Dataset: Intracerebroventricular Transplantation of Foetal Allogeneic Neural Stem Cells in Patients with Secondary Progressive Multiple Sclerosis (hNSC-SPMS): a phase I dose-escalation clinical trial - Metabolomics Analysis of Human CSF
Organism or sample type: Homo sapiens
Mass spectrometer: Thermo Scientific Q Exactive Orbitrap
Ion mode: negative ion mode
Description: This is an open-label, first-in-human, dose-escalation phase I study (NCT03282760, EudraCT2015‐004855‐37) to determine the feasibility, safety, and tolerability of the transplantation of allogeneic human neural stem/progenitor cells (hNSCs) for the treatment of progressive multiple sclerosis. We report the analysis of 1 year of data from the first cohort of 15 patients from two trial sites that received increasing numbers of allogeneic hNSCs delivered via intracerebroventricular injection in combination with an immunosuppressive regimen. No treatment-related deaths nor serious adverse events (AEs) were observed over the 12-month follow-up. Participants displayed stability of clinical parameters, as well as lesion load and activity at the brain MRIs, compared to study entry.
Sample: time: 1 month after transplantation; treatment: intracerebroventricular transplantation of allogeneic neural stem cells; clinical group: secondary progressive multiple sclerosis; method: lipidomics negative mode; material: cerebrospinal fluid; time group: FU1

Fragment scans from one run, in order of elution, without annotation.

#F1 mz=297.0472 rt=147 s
{"mz_array": [68.9290,74.9894,104.8985,125.9649,149.0085,170.8308,223.0289,264.9847,281.0154,282.9955,297.0474], "intensity_array": [13,17,16,17,712,16,17,414,201,39,999]}

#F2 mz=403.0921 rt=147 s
{"mz_array": [89.0414,121.0006,149.0089,165.0046,208.9765,222.9911,264.9847,266.9999,281.0159,282.9945,297.0104,299.0261,301.0056,313.0424,339.0041,371.0639,387.0603,403.0904], "intensity_array": [134,14,23,29,19,55,379,40,127,84,59,117,44,999,26,27,104,34]}

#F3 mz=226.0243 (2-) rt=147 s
{"mz_array": [51.9590,55.5439,55.6916,60.6798,71.7566,74.9893,75.9886,76.9862,93.0000,93.6514,93.9992,94.9967,103.5440,109.9041,122.5765,150.0094,151.0057,174.6741,209.9750,209.9935,226.0258,227.5537,233.5012,235.6865,244.0365], "intensity_array": [6,7,5,6,6,17,9,13,18,6,9,8,6,8,7,13,11,8,14,16,999,7,6,8,14]}

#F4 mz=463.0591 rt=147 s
{"mz_array": [74.0337,89.0414,181.1177,282.9589,282.9912,340.9848,356.9774,372.0641,373.0092,373.0638,463.0571], "intensity_array": [108,999,122,236,148,135,173,133,509,857,244]}

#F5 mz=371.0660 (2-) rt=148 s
{"mz_array": [52.5979,88.3308,89.0414,148.7966,149.0087,153.6528,173.5627,223.0280,289.8840,340.2230,371.0669,378.6435,391.0901], "intensity_array": [49,48,460,54,323,53,59,999,56,64,78,65,69]}

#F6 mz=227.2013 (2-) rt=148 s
{"mz_array": [74.9894,92.9998,94.9970,131.1072,204.8510,227.2015], "intensity_array": [46,55,60,47,56,999]}

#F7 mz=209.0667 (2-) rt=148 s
{"mz_array": [55.1773,56.1896,61.2155,67.2978,71.5215,80.0490,93.0001,95.1751,128.5882,133.4162,137.1676,146.2447,149.0084,153.3663,167.0195,167.0800,204.2571], "intensity_array": [31,27,29,30,32,42,36,35,39,36,34,39,999,36,78,36,33]}

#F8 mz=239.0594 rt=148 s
{"mz_array": [74.9893,91.0207,92.9999,149.0085,223.0280], "intensity_array": [36,111,16,13,999]}

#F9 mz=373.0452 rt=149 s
{"mz_array": [55.0523,62.9913,89.0413,91.0154,91.0206,92.9999,103.0494,149.0078,149.9513,172.0291,223.0284,225.0071,253.0688,266.9637,282.9952,301.0049,357.0132,358.9932,373.0450], "intensity_array": [16,21,133,30,183,25,21,31,22,21,37,46,25,92,999,57,308,50,497]}

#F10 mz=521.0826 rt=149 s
{"mz_array": [69.9592,89.0416,130.9161,174.2075,279.2803,282.9962,299.0273,340.9841,431.0365,487.0301,521.0831], "intensity_array": [387,999,421,450,500,659,664,970,828,510,808]}

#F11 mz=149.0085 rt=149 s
{"mz_array": [59.9658,74.9893,92.9998,118.9612,149.0085], "intensity_array": [7,77,57,6,999]}

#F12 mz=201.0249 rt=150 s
{"mz_array": [59.0124,157.0345,159.0141,201.0250], "intensity_array": [999,41,50,111]}

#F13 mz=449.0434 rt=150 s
{"mz_array": [51.0227,52.9114,87.0579,198.8842,208.9769,223.0274,223.7955,225.0069,225.0268,226.0089,227.0047,268.9437,340.2243,340.9818,342.9616,357.7809,358.9918,377.0044,449.0412], "intensity_array": [81,89,121,121,147,146,115,332,185,121,281,882,109,138,977,110,569,251,999]}

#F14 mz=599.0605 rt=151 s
{"mz_array": [59.0624,66.9845,79.0445,130.8272,160.9611,219.1986,418.9597,490.9997,499.2827], "intensity_array": [24,28,30,27,27,31,999,75,29]}

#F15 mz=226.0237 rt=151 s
{"mz_array": [74.9891,92.9999,93.9993,94.9968,100.8947,126.9203,150.0079,151.0059,209.9762,209.9944,226.0259], "intensity_array": [19,31,12,11,9,8,19,15,24,14,999]}

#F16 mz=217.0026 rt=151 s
{"mz_array": [59.0124,63.0809,69.0757,74.8960,78.0172,96.9246,132.9809,147.9449,174.9915,217.0030], "intensity_array": [999,15,15,15,16,16,39,19,352,145]}

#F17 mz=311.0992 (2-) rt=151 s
{"mz_array": [59.6340,61.8893,77.1585,86.5572,89.0414,111.6512,128.1527,194.7805,221.0490,279.0375,300.9915,311.1000,324.3985], "intensity_array": [90,103,131,102,737,133,115,139,293,168,120,999,132]}

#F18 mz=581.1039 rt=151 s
{"mz_array": [50.0599,51.0525,59.0123,91.0206,143.9339,282.9958,299.0272,490.9997,521.0826], "intensity_array": [151,150,401,225,181,362,999,242,342]}

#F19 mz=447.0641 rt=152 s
{"mz_array": [59.0119,72.9261,89.0414,90.0449,94.0471,208.9759,223.0279,225.0074,260.7710,276.1899,306.3369,357.0110,358.9934], "intensity_array": [37,35,398,40,38,120,367,999,45,49,40,336,50]}

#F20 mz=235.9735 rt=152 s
{"mz_array": [59.0124,63.6006,174.2686,191.9836,208.9500,210.3847], "intensity_array": [999,33,31,50,39,44]}

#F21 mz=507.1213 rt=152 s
{"mz_array": [59.0123,89.0415,175.0799,181.1306,218.1010,225.0074,281.0163,282.9951,299.0257,339.0041,371.0662,445.0844,461.1160], "intensity_array": [67,585,50,52,50,179,201,125,88,155,999,65,133]}

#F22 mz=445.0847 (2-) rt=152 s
{"mz_array": [50.6695,53.9788,56.3340,59.7112,64.4954,89.0414,108.8012,110.4905,163.0612,264.9832,266.9667,282.9951,287.3445,339.0043,355.0352,357.0157,445.0853], "intensity_array": [13,13,15,13,16,999,16,16,17,21,21,165,17,80,362,82,397]}

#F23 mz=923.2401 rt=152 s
{"mz_array": [89.0414,208.9767,223.0284,264.9851,281.0159,282.9950,299.0263,339.0033,355.0348,357.0158,371.0661,373.0498,375.0234,389.0782,445.0853,461.1167,593.1276], "intensity_array": [471,14,17,16,193,71,114,92,50,14,999,13,15,28,98,325,16]}

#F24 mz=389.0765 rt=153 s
{"mz_array": [59.0124,89.0413,149.0083,150.9879,208.9758,266.9640,268.9434,281.0170,282.9951,284.9740,299.0265,301.0056,317.0376,357.0138,373.0447,389.0753], "intensity_array": [39,20,14,14,350,113,17,19,648,13,999,100,24,16,56,19]}

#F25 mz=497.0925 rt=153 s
{"mz_array": [77.1092,158.8497,175.9912,194.8160,246.9341,371.0667], "intensity_array": [735,836,724,893,893,999]}

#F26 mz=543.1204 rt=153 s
{"mz_array": [87.0856,89.0415,279.0404,281.0157,321.0500,339.0040,371.0660,445.0846,461.1200], "intensity_array": [74,727,113,232,118,121,999,147,128]}

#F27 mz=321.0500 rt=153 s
{"mz_array": [213.2214,223.0279,279.0398,321.0496], "intensity_array": [90,313,999,585]}

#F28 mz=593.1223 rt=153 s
{"mz_array": [89.0414,130.1696,159.8260,185.0676,282.9959,340.9825,380.2449,386.6606,413.0232,415.0007,431.0329,593.1230], "intensity_array": [999,50,50,41,84,211,58,50,57,95,138,399]}

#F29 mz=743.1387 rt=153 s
{"mz_array": [89.0413,102.9287,340.9863,491.0002,563.0378,565.0223,653.0898], "intensity_array": [618,107,101,999,104,111,288]}

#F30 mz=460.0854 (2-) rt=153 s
{"mz_array": [52.0376,52.4858,89.0414,155.0095,194.5405,223.0278,264.9847,279.9478,281.0156,282.9950,323.8430,339.0040,355.0362,371.0659,375.0212,443.8067,445.0860,470.6163], "intensity_array": [16,16,838,18,21,21,35,20,282,81,20,169,96,999,28,23,89,22]}
